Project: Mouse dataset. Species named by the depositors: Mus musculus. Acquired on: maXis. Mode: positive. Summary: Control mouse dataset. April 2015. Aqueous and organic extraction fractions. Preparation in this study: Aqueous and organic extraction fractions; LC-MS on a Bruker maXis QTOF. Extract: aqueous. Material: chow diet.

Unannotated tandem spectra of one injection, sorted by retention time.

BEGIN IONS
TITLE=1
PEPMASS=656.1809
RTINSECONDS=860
233.1839 19
391.2281 13
408.2608 14
409.2603 12
473.9702 17
484.8074 13
497.3540 12
505.3308 13
577.3705 22
612.9135 12
625.2217 14
649.1789 12
653.1893 14
656.1857 100
END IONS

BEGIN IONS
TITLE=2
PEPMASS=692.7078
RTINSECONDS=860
108.0845 21
117.0939 13
137.1050 19
166.1245 17
175.1293 20
190.8993 24
233.1787 14
291.2049 15
447.2790 28
641.9327 14
667.7903 15
676.7206 13
679.4647 16
692.7107 100
END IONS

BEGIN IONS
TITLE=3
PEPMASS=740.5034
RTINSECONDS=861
195.1430 2
373.7365 3
380.2405 3
431.7737 2
433.2655 2
467.3009 3
489.3278 3
495.8285 2
505.3357 2
576.3817 2
686.7910 5
687.1335 4
687.4608 2
740.5020 100
END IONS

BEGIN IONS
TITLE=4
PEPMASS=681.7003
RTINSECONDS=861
157.1224 20
313.2053 22
331.2159 18
372.2373 26
467.3008 25
496.3333 26
533.3542 24
547.3704 21
554.8669 19
556.3609 24
563.3586 18
678.1955 28
678.9619 18
681.7036 100
END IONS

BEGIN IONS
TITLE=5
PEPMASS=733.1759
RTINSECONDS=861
175.1304 96
186.1180 70
345.2225 71
380.2455 74
431.2800 92
433.2830 79
460.3010 100
460.8029 76
489.3103 75
692.7092 100
729.4644 72
729.7296 74
731.1745 81
731.4958 74
END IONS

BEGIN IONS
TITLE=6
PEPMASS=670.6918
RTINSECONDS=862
108.0849 13
115.0710 12
336.9854 14
365.1055 12
435.9344 8
468.2981 9
563.3586 11
667.4465 15
667.7198 15
667.7863 51
668.1080 19
668.4594 12
669.1135 10
670.6908 100
END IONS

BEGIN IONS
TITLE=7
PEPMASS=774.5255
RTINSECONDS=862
365.1084 5
583.8779 5
612.3939 5
626.3563 5
713.4836 5
720.8352 7
721.1564 10
721.4973 8
729.4855 6
739.8456 5
754.8615 6
755.1794 7
771.8581 6
774.5242 100
END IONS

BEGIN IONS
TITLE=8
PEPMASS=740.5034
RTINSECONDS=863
157.1251 2
179.1136 2
380.7507 2
409.7661 2
431.2932 2
445.2753 2
460.3026 4
467.3056 2
491.3206 2
496.8277 2
547.3728 2
621.4052 2
737.4889 3
740.5026 100
END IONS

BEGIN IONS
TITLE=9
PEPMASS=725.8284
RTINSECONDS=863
186.1161 7
439.2819 5
496.8205 7
525.3467 5
526.3600 5
554.3724 5
681.7068 6
702.4587 5
706.1520 7
706.4807 10
706.8217 11
707.1350 5
707.7188 6
725.8277 100
END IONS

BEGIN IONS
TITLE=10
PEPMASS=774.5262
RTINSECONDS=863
175.1292 6
313.2006 4
424.7646 4
447.2757 4
468.2939 4
489.3109 3
523.3347 4
554.8740 4
620.9193 4
720.8220 3
721.1553 7
754.8513 4
755.1870 3
774.5270 100
END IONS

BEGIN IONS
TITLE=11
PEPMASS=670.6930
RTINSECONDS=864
173.1029 9
261.1546 9
274.1087 9
304.1945 8
342.9927 9
365.1111 8
380.7422 8
665.2758 8
667.4336 12
667.7002 14
667.7835 53
668.1228 17
668.4529 9
670.6932 100
END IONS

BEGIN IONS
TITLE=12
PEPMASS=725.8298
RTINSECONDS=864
144.0770 3
331.2536 4
365.1065 3
389.2477 4
438.2854 4
496.3201 4
621.4069 4
681.7039 3
681.9572 4
682.2084 3
706.1461 4
706.4831 6
706.8121 3
725.8263 100
END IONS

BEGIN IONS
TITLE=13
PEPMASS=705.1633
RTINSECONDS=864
117.0927 50
313.1992 51
380.2369 56
389.2485 51
438.2874 43
447.2922 40
460.3048 39
467.2999 100
467.8126 56
505.3400 56
525.3449 42
554.3680 42
554.8719 38
703.4561 62
END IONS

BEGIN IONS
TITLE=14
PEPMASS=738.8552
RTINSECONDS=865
175.1373 67
273.1862 52
380.2523 53
431.7777 45
480.3076 44
525.8402 66
576.3856 62
612.4151 48
665.4344 50
696.4531 83
723.4771 45
735.8367 100
736.1550 63
736.8198 48
END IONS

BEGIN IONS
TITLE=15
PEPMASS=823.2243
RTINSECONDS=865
205.1433 5
351.7231 5
411.2704 5
438.8004 5
447.2912 5
679.4365 7
706.4630 5
756.5092 5
769.8495 6
774.5035 6
804.2203 5
813.8507 5
820.7693 5
823.2238 100
END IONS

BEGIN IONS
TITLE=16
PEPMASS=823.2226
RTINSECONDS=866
395.2477 6
468.2993 6
525.3218 8
526.3669 7
769.8570 6
774.5526 5
780.7563 5
803.5368 6
803.8737 7
804.2243 5
812.0463 5
818.2148 6
819.2156 7
823.2194 100
END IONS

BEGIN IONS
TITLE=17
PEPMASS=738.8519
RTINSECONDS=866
215.1551 79
373.2342 97
380.7436 77
389.2482 79
402.7553 99
438.2878 78
467.8148 83
496.8531 72
679.4632 84
696.2009 84
696.4588 71
718.4706 77
735.4938 83
735.8424 100
END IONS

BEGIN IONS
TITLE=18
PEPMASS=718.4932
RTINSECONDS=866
371.2393 46
380.2477 32
380.7510 30
389.2445 38
409.2645 57
409.7710 35
410.2607 35
438.2807 100
447.2973 29
467.3101 45
525.3481 75
554.3633 66
716.1449 68
716.4873 53
END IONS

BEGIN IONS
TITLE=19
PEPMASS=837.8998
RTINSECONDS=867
186.1181 13
351.2168 12
409.2628 9
592.8622 9
606.3758 9
665.4437 9
725.5089 8
725.8154 8
726.8278 12
775.2093 9
779.5468 16
784.9907 8
788.8574 12
837.8986 100
END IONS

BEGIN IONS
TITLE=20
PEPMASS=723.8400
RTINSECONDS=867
117.0898 34
175.1339 22
409.2664 22
438.2863 23
438.7904 22
447.2947 40
467.3059 24
621.4242 25
679.4739 22
720.8198 17
721.1602 100
721.4844 43
721.8155 46
722.1415 22
END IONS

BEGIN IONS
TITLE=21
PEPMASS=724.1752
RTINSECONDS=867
233.1735 37
380.2454 37
380.7426 44
438.2827 64
438.7831 60
447.2918 67
467.3076 72
496.3309 58
525.3461 54
681.4554 36
720.8269 51
721.1559 100
721.4844 59
721.8248 43
END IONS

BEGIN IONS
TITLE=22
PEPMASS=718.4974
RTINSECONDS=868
380.2430 71
389.2491 69
409.2674 63
409.7757 60
438.2864 96
438.7878 62
447.2939 65
467.3082 100
467.8114 54
496.3256 91
497.3214 51
525.3482 60
583.3856 75
716.4820 75
END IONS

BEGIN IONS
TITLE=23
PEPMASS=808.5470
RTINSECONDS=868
365.1130 7
417.2666 9
467.3139 10
511.3374 7
587.6834 7
670.7076 7
754.8569 16
755.1805 8
755.5239 9
766.0131 7
766.2527 9
769.9985 11
788.8665 9
808.5440 100
END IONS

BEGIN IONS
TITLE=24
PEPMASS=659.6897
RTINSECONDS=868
107.9722 9
191.1519 9
375.2230 9
389.2438 10
449.9450 8
497.3113 9
503.3151 9
504.3292 14
512.3252 13
627.9365 10
655.1966 11
656.6859 10
658.0219 9
659.6866 100
END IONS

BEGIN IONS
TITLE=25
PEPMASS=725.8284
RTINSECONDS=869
117.0919 2
175.1297 2
313.1998 2
380.2466 3
409.2706 3
438.2849 3
438.7837 3
447.2925 3
496.3296 3
496.8304 2
505.3337 2
525.8423 2
563.3740 2
725.8287 100
END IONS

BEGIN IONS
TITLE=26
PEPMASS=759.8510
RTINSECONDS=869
157.1043 4
175.1302 5
179.1166 3
496.3246 3
706.1516 11
706.4874 5
706.8364 3
718.4691 5
721.9796 4
740.1848 3
740.5093 5
740.8267 5
744.2215 4
759.8505 100
END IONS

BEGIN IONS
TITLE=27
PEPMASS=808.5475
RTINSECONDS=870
191.1271 5
267.1711 6
365.1099 5
402.2500 6
424.2715 4
438.8066 5
454.2953 6
460.2986 4
489.3136 5
563.3609 5
759.5117 5
760.1646 6
795.5571 5
808.5491 100
END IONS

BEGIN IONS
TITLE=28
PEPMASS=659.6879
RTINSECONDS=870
234.8248 8
377.2328 7
431.7809 7
438.7791 7
447.2894 10
586.1213 7
615.3923 7
619.4210 8
628.8994 12
648.6567 7
656.4432 11
656.7255 7
658.0985 7
659.6920 100
END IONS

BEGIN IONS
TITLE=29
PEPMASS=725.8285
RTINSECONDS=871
175.1322 2
331.2072 2
389.2456 2
438.2896 2
447.2923 3
467.3081 2
467.8124 2
496.3231 2
563.3740 2
583.3787 2
621.4149 2
679.4619 2
680.4568 3
725.8280 100
END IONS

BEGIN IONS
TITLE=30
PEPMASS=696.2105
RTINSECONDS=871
190.9017 12
322.7090 12
365.1080 10
371.2386 14
438.2919 11
439.7828 10
467.8001 11
496.3195 16
505.3222 13
525.3492 10
525.8460 12
611.3851 10
692.7069 13
696.2111 100
END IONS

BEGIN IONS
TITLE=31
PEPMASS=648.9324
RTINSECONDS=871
195.1499 19
388.8689 20
453.7781 18
585.3942 22
612.9205 20
619.0810 19
629.9831 20
634.4066 18
640.5823 18
645.1689 21
645.4126 17
645.6836 17
647.4310 27
648.9284 100
END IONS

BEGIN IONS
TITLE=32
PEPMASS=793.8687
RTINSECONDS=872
725.8216 17
740.1591 34
740.3594 14
740.5015 28
740.8423 26
741.1707 15
754.4979 16
754.7222 16
755.2431 23
774.2017 17
774.8560 18
777.5254 15
789.8647 19
793.8759 100
END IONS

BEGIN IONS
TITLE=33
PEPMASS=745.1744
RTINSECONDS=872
409.2627 9
482.3110 11
621.4180 12
687.1224 12
707.4626 12
725.4916 22
725.8348 44
726.1635 19
726.4995 15
741.5228 14
741.8314 16
743.2410 12
743.4914 12
745.1774 100
END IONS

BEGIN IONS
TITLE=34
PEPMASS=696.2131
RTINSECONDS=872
190.9004 17
226.9463 26
381.2379 13
410.2658 13
447.2917 13
489.3299 20
505.3174 23
514.3317 14
548.2419 15
680.5779 16
685.5505 16
691.5300 13
692.9601 15
696.2151 100
END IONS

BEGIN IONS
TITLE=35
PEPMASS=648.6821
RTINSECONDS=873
264.2655 13
265.2746 10
323.1023 10
351.7502 12
380.2592 10
387.2261 11
421.2671 13
438.2980 15
469.3109 10
496.3284 10
532.3514 10
563.3713 16
635.2137 11
648.6823 100
END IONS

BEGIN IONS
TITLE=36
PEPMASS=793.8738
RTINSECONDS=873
467.8088 6
482.3109 6
496.3234 7
525.3572 7
740.1737 10
740.4969 16
740.8429 10
741.1819 11
755.2520 7
774.8481 6
775.1819 7
789.9000 8
791.5266 8
793.8723 100
END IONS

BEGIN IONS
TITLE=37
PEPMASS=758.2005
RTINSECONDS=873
117.0897 46
237.1613 41
380.2531 59
431.2743 47
518.8315 41
621.4232 70
718.2090 46
743.7540 58
755.0169 44
755.1813 65
755.2474 86
755.5148 100
755.8501 52
756.4918 47
END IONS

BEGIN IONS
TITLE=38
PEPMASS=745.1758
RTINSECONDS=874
175.1360 10
359.7343 8
438.2854 7
447.2881 10
467.3038 10
554.3763 10
699.4816 8
725.4914 38
725.8240 21
726.1650 13
726.5021 9
728.9889 8
743.4911 15
745.1719 100
END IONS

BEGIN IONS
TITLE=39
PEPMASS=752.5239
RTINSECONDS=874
115.0760 95
344.2122 82
402.7481 79
431.2787 86
438.7916 78
447.2946 79
460.3043 74
489.3227 93
496.3264 87
518.3403 100
547.3636 90
726.1451 94
726.4833 73
750.1544 77
END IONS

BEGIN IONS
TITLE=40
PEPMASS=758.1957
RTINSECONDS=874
179.1105 30
186.1197 31
467.2896 40
489.3236 48
525.3602 27
547.3661 46
718.2030 26
754.4934 34
754.7399 31
754.8342 54
754.9910 28
755.1835 100
755.5107 37
755.8436 37
END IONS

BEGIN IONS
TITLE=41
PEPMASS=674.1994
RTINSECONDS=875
259.1579 13
439.2819 13
482.8153 13
496.3207 17
525.3763 16
613.4139 13
670.6926 50
670.7573 16
670.9466 15
671.1926 24
671.2332 13
671.4439 26
671.6953 13
674.2028 100
END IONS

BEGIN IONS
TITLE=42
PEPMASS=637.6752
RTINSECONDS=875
184.9080 10
268.8196 10
331.2088 12
357.8908 10
395.2606 10
445.9477 10
447.2809 16
468.3154 9
574.3950 10
580.7133 9
613.7492 10
634.4194 30
635.4263 11
637.6784 100
END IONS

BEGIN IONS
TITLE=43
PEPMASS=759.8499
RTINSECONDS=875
380.2438 3
410.2660 2
431.7810 4
438.7947 4
447.2881 2
460.3048 4
518.3397 3
547.8630 2
718.4769 2
721.4570 3
721.7098 3
740.1485 2
758.0087 4
759.8513 100
END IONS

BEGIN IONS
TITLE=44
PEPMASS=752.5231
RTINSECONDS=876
175.1330 67
402.2708 46
460.3050 62
489.3132 74
496.3315 40
496.8369 47
518.3329 41
525.3591 39
711.2300 39
725.8129 67
726.4797 48
750.1613 100
750.5106 43
750.8225 57
END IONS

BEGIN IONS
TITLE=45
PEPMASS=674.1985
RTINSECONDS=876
221.2125 10
365.1107 13
563.3731 10
570.3908 10
598.8814 12
634.4252 9
659.6817 14
659.9263 9
670.4454 10
670.9393 18
671.1935 34
671.4269 12
672.4511 12
674.1976 100
END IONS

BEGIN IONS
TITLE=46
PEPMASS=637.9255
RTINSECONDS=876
117.0974 9
158.9632 16
162.9069 9
172.1042 9
211.1442 9
247.8337 9
453.2695 10
540.8806 9
619.7546 9
634.4209 11
634.6773 9
634.9587 9
635.1810 14
637.9256 100
END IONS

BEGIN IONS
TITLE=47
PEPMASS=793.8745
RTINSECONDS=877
424.7694 4
447.2876 4
460.3021 3
511.3317 3
540.3497 3
583.8974 3
710.7222 4
740.5029 4
740.8345 4
744.8511 4
745.5223 4
790.2199 4
791.5179 5
793.8726 100
END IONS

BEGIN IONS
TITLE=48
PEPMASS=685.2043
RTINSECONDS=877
117.0952 8
205.1233 7
229.1443 9
373.7095 8
374.2329 7
409.2668 9
438.2920 10
468.2833 10
472.7837 7
538.3286 9
639.4194 9
671.2007 10
682.4648 11
685.2017 100
END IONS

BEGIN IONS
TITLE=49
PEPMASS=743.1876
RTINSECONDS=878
157.0997 22
186.1197 42
380.2439 23
409.2633 34
438.2829 34
467.3136 30
496.3318 36
563.3853 29
679.4542 33
740.1724 62
740.5000 45
740.8362 100
741.1705 55
741.4956 37
END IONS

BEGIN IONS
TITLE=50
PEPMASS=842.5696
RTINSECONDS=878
292.2315 9
352.2124 8
365.0955 9
409.2668 8
524.3323 8
642.4220 10
745.1780 10
745.5246 9
760.1700 12
766.2675 8
784.5232 13
789.5348 14
794.2459 9
842.5713 100
END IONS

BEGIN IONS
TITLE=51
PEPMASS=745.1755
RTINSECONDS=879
313.2003 2
351.2238 2
371.2364 2
438.2880 4
467.8117 2
496.3307 2
505.3311 2
583.3845 2
687.1397 2
725.4918 2
725.8205 3
737.4969 3
743.4855 4
745.1740 100
END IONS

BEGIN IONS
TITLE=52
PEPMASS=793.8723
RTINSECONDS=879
175.1329 3
395.2480 3
438.2980 4
489.3179 3
496.8351 3
505.3343 4
540.3568 5
740.5055 3
745.1570 3
774.5096 4
789.8730 3
791.2729 7
791.7729 3
793.8695 100
END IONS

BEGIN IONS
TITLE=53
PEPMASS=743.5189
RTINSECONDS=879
175.1324 45
389.2514 46
438.2867 82
447.2918 68
467.3029 60
467.8093 54
496.3265 62
525.3515 46
679.4571 52
740.1646 63
740.4999 100
740.8352 40
741.1684 46
741.5079 45
END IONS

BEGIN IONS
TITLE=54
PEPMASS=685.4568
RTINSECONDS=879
226.9623 13
342.7237 11
395.7473 12
438.2772 12
446.2862 16
447.2867 14
453.2777 12
459.2975 12
489.9653 12
525.8463 20
563.3605 19
596.8811 11
679.4513 13
685.4526 100
END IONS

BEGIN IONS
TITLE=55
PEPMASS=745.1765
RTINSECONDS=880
380.2391 2
389.2436 2
409.2653 3
438.2877 4
447.2946 3
496.3184 3
525.3496 2
525.8448 2
562.3516 2
621.4210 2
679.4618 4
680.4693 2
737.4960 4
745.1752 100
END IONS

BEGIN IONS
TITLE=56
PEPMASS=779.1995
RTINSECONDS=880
344.2213 5
480.3217 5
721.1697 6
725.4874 11
725.8273 15
726.1564 15
726.4737 7
736.7229 6
759.5265 5
759.8354 15
760.1754 6
760.5188 5
777.0120 6
779.1957 100
END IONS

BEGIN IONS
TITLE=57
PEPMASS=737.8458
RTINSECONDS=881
380.2413 84
409.2610 92
409.7698 85
438.2910 87
438.7940 73
447.2910 78
467.3032 100
467.8127 63
487.3246 61
505.3333 86
554.3718 78
583.3893 65
736.1675 85
736.2214 80
END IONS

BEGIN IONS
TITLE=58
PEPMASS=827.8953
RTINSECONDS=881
175.0330 7
481.8081 6
505.3240 7
729.4944 7
743.4721 7
761.7623 7
774.1703 10
783.9940 6
784.0443 10
795.5345 7
808.2024 7
823.5666 9
823.8832 6
827.8947 100
END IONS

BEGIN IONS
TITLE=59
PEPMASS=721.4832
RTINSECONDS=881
186.1223 19
233.1763 19
313.1965 19
351.7220 18
364.2025 20
380.2477 25
409.2665 22
438.7808 17
467.3054 32
525.8453 19
685.2017 33
718.5088 19
718.7248 23
721.4818 100
END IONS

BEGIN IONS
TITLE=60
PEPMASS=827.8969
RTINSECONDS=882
123.9419 5
266.1766 6
388.7473 5
569.3884 6
685.4495 7
725.5076 6
745.8345 13
774.8554 6
775.1943 7
780.0024 5
795.0259 5
808.2141 7
816.5563 6
827.8934 100
END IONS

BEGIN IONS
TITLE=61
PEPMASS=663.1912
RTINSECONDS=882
152.0812 8
268.8099 7
365.1015 11
389.2120 7
425.9286 7
430.7974 7
435.2909 7
446.2910 7
489.3152 7
659.2711 9
659.9438 8
660.2039 15
661.4421 9
663.1927 100
END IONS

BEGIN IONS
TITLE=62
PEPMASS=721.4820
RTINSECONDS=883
233.1752 19
329.2018 23
351.2154 22
438.2964 21
467.3085 33
496.3297 55
496.8360 19
525.3583 20
583.3932 27
670.4502 19
679.4574 19
699.9715 23
718.2463 24
721.4850 100
END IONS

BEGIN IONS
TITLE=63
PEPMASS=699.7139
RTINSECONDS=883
157.1218 11
226.9485 10
259.1772 10
365.1081 22
467.8118 12
468.2898 13
476.2912 11
525.3635 15
662.9220 18
685.4514 21
696.2045 23
696.4574 14
696.7184 16
699.7167 100
END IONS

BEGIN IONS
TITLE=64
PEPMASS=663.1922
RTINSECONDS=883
395.9367 10
431.2891 9
453.2824 11
466.2763 9
482.2996 9
495.3368 9
519.3699 9
562.3910 9
649.0320 9
659.6663 9
659.9219 14
660.6948 15
661.4569 10
663.1923 100
END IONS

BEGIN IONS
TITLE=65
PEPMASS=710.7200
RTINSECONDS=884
157.1200 11
352.2056 9
424.2749 9
425.7643 9
431.2628 9
504.3218 11
519.3451 9
670.1978 10
687.1515 12
695.9741 9
696.1985 15
707.4815 24
707.8155 11
710.7202 100
END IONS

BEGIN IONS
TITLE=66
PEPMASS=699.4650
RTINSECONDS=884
226.9458 20
365.1002 26
409.2651 19
547.3667 22
576.3981 16
681.2221 20
685.2538 16
685.6859 18
685.9599 21
695.9409 44
696.2042 45
696.4635 31
696.7054 33
699.4601 100
END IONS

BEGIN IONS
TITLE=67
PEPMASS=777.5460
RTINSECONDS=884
215.1473 30
518.3367 40
525.3459 46
563.3773 26
605.3895 32
721.8134 29
725.4996 41
725.8274 51
732.9861 32
735.9821 35
774.1932 87
774.5188 100
774.8689 70
775.1971 61
END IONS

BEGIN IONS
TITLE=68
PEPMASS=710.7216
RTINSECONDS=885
438.2748 14
440.2009 17
448.3057 18
495.2608 54
496.2693 40
551.3342 30
552.3260 17
607.3956 47
608.3950 16
663.4485 42
664.4530 22
707.1500 26
707.4805 13
710.7250 100
END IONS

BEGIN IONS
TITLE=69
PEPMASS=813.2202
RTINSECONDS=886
313.2032 5
424.2682 6
438.2916 6
467.8146 8
759.5051 15
759.8538 17
760.1940 7
760.5191 7
760.8441 11
769.0142 9
769.2443 8
793.5363 7
795.7953 6
813.2236 100
END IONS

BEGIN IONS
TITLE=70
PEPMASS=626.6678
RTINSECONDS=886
186.1307 13
353.9713 18
364.7270 12
448.2921 14
533.3453 13
540.0435 14
554.8558 12
586.0303 13
622.4731 14
623.0347 26
624.0244 49
624.7891 13
625.0259 17
626.6677 100
END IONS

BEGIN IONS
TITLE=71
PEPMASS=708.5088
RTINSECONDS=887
439.2011 26
495.2643 85
496.2713 20
551.3284 71
552.3287 37
607.3925 100
608.3953 58
609.3896 18
663.4529 78
664.4534 45
706.1498 44
706.4787 52
706.8130 29
706.9666 25
END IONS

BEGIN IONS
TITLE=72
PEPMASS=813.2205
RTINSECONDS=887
431.2686 6
518.3462 6
583.3930 5
729.0111 6
737.5068 5
745.1667 6
745.4926 6
759.5239 7
759.8636 8
760.1995 5
768.9946 5
790.9296 5
793.8733 8
813.2228 100
END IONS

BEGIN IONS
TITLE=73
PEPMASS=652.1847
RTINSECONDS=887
176.1407 13
475.2930 13
535.3685 13
551.0416 13
555.3565 13
637.6714 13
647.7858 14
648.7387 14
648.9260 13
649.1237 14
649.4424 14
649.9302 13
650.0875 13
652.1844 100
END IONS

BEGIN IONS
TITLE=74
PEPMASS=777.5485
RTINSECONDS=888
117.0906 36
313.1939 40
380.2483 57
438.2896 47
460.3034 67
518.3417 43
547.8754 65
665.4590 40
736.4789 55
736.7280 47
758.2609 41
774.5135 39
774.8592 100
775.1934 43
END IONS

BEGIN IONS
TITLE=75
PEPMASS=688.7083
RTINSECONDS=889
185.1193 8
228.8071 8
351.7169 10
430.7683 8
584.3739 10
652.3270 8
674.2109 11
685.1913 23
685.4434 33
685.7004 28
686.4400 21
686.7985 23
687.1296 20
688.7113 100
END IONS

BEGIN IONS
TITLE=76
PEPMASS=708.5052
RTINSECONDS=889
439.1960 27
495.2695 56
496.2622 29
551.3286 97
607.3843 69
608.3887 49
662.9391 27
663.4501 77
664.4464 36
688.7124 28
706.1418 60
706.4785 100
706.8088 84
706.9487 19
END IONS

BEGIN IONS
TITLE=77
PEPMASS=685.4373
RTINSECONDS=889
259.1630 17
427.2811 17
435.2744 21
441.2867 17
449.9706 20
467.3245 26
496.7068 17
511.3124 17
541.3345 17
554.3726 21
577.3784 17
681.9509 17
682.1213 25
685.4461 100
END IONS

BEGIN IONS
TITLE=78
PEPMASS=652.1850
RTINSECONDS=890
415.9292 7
429.2787 10
438.7847 12
447.2852 7
555.3715 9
563.3626 8
584.4001 7
614.0899 8
642.4204 10
648.6866 12
648.9333 11
649.1743 7
649.4277 13
652.1863 100
END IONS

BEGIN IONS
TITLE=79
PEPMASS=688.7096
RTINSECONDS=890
173.0978 9
306.8734 9
496.3345 10
599.3710 11
623.4913 9
673.9441 9
685.2064 17
685.4419 26
685.6983 21
685.9647 9
686.4427 11
686.7918 13
687.1166 11
688.7086 100
END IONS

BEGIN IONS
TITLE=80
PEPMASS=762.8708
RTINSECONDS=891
117.0917 31
186.1198 41
438.2891 25
467.3071 35
467.8168 34
496.3296 32
583.4020 28
621.4143 26
737.4951 29
759.5178 54
759.8502 100
760.1910 47
760.5209 49
760.8503 24
END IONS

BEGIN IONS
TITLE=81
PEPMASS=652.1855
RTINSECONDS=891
150.0973 5
200.9548 5
322.2018 5
468.3332 5
489.3288 6
512.8214 5
570.7336 6
576.9122 6
593.3870 5
619.0220 6
648.1253 6
648.6735 10
649.4273 12
652.1898 100
END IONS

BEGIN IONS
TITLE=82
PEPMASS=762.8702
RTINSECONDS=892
186.1251 64
313.1972 58
389.2445 92
447.3001 52
467.3078 69
467.8104 54
496.3302 72
505.3334 71
583.8870 60
679.4503 69
759.8478 100
760.1854 76
760.5208 93
760.8433 53
END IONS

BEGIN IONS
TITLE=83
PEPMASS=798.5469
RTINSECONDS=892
431.2894 7
679.4598 7
736.2512 7
740.8416 6
744.8455 19
745.1766 30
745.5086 19
745.8119 7
779.1946 9
779.5264 8
794.7628 8
794.9276 6
795.5364 6
798.5467 100
END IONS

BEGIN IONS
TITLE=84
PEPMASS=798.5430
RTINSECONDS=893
373.2418 8
467.3083 8
605.9060 6
741.1713 6
744.8375 17
745.1743 27
745.5157 15
758.2634 8
778.8538 10
779.1851 9
779.8613 9
794.5297 7
794.8525 7
798.5440 100
END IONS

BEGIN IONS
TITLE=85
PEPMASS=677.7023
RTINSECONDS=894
143.0858 7
187.1122 7
394.2408 7
410.2582 8
504.3235 7
583.9075 8
605.3966 8
657.4509 8
660.1941 9
663.1961 17
663.9426 8
674.1876 10
674.7014 13
677.7064 100
END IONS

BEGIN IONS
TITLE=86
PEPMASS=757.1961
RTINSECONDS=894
115.0711 52
389.2484 60
409.2677 74
409.7635 54
438.2878 68
467.8035 52
496.3275 54
496.8287 69
525.3560 100
525.8465 53
554.3719 79
754.7452 57
754.8444 50
755.5025 57
END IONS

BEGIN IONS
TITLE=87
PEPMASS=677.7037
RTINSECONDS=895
158.9684 11
319.1707 10
409.2672 8
447.2862 7
489.8030 12
533.7674 8
613.4067 8
664.9346 8
673.9426 8
674.2053 17
674.4459 17
674.6902 14
674.9624 11
677.7024 100
END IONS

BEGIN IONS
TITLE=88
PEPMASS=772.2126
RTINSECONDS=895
402.2516 38
409.2672 42
438.2875 51
467.3116 33
489.3250 30
563.3713 40
583.9029 34
634.4573 33
758.5037 40
769.2622 45
769.5019 85
769.8463 100
770.1811 50
770.5266 57
END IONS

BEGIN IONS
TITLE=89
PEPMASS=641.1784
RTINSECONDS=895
135.0052 11
292.9297 7
381.2368 7
391.9247 7
410.7502 8
444.2855 8
465.9545 8
496.3343 8
505.3091 7
533.3353 7
575.3979 9
637.6848 11
638.1747 15
641.1799 100
END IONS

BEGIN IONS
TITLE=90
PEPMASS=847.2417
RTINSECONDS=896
417.2740 20
446.2887 13
446.7976 16
475.8089 15
504.3355 15
621.4081 12
663.6863 13
703.4675 13
764.0883 12
778.8422 12
779.5418 21
811.5289 12
843.2455 25
847.2441 100
END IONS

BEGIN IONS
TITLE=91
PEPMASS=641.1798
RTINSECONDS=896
117.9605 16
132.9799 9
245.1031 9
359.2253 9
409.2583 10
533.3306 12
611.9270 10
626.4100 11
626.9301 9
637.7048 9
637.9002 10
638.4249 9
638.6752 9
641.1841 100
END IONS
